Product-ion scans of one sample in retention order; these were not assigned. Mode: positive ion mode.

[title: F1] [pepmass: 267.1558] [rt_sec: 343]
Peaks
(85.0632 12)
(97.1012 8)
(110.1064 11)
(111.1166 14)
(167.1430 10)
(192.9512 11)
(193.1591 9)
(207.2037 7)
(233.2307 17)
(249.1463 6)
(249.1872 6)
(249.2192 19)
(251.1978 10)
(267.1537 100)
$$$$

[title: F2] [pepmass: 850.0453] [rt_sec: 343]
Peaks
(189.0929 7)
(236.9606 6)
(248.9148 12)
(257.9426 7)
(258.9560 7)
(291.2403 9)
(340.3004 7)
(379.2309 7)
(544.9640 6)
(583.9770 6)
(675.9761 25)
(807.9990 100)
(809.0039 22)
(850.0458 60)
$$$$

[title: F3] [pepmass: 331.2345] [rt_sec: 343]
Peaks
(124.1188 9)
(199.1713 9)
(211.0620 14)
(221.1721 8)
(228.1514 9)
(252.1947 8)
(255.2311 12)
(271.2027 100)
(272.2155 14)
(273.2538 8)
(312.2352 9)
(325.2231 11)
(329.2657 22)
(331.2356 32)
$$$$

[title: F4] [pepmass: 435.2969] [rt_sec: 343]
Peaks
(95.0853 76)
(98.9797 63)
(121.0373 100)
(123.1179 64)
(133.0995 74)
(148.0364 86)
(159.0986 64)
(170.0944 63)
(173.1234 69)
(188.0748 68)
(205.1141 70)
(231.1093 72)
(332.2953 75)
(417.2835 64)
$$$$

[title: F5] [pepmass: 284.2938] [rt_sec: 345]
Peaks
(83.0769 24)
(93.0668 25)
(135.1189 18)
(156.0767 19)
(164.1082 23)
(167.1471 18)
(181.1222 33)
(191.1826 20)
(202.1726 23)
(225.1856 22)
(235.1661 43)
(243.2331 31)
(268.2057 26)
(284.2978 100)
$$$$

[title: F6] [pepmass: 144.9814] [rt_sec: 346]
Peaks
(103.9542 7)
(121.9649 27)
(131.9667 21)
(144.9830 100)
$$$$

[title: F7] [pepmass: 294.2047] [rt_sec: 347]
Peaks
(95.0903 9)
(97.0647 6)
(101.0668 7)
(127.1021 6)
(161.1324 6)
(235.0487 9)
(247.1133 7)
(253.2146 6)
(265.2179 5)
(275.1918 26)
(276.2094 7)
(277.2054 15)
(278.2849 7)
(294.2077 100)
$$$$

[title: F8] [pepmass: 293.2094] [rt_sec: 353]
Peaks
(125.1011 63)
(149.0174 59)
(159.1145 56)
(183.1121 46)
(190.1347 51)
(233.0706 52)
(233.2263 51)
(237.1381 52)
(251.1655 51)
(261.2208 84)
(276.1940 49)
(277.2147 68)
(291.1971 100)
(291.2400 65)
$$$$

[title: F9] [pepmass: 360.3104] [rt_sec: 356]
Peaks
(104.0711 43)
(112.0886 16)
(148.9890 11)
(165.0900 11)
(268.2508 12)
(281.0965 8)
(305.2472 11)
(323.2196 10)
(325.2378 11)
(341.2463 11)
(342.2876 9)
(343.3183 8)
(358.2661 61)
(360.3055 100)
$$$$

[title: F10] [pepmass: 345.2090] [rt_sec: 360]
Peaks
(95.0524 21)
(95.0886 41)
(106.0483 28)
(109.0988 20)
(135.0867 35)
(139.0778 23)
(163.0733 69)
(183.1178 19)
(269.2428 35)
(288.2791 19)
(327.1989 19)
(329.2483 100)
(343.2153 23)
(343.3074 20)
$$$$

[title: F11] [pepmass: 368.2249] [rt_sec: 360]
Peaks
(118.0913 13)
(128.0163 18)
(171.0120 16)
(199.0373 13)
(241.0909 12)
(255.1997 10)
(325.1505 10)
(327.1969 61)
(328.2046 26)
(334.2627 10)
(345.2060 100)
(346.2115 41)
(351.2650 9)
(366.2643 13)
$$$$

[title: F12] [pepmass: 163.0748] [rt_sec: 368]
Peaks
(91.0566 9)
(93.0723 16)
(105.0344 27)
(106.0317 5)
(163.0781 100)
$$$$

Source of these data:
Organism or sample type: Homo sapiens
Instrument: maXis
Preparation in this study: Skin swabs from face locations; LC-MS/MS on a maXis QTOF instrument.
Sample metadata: treatment: Colgate facial cleanser; time: day 14, 4 hours after use; material: facial skin swab
Title: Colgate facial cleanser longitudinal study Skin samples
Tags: Facial cleanser, skin, temporal
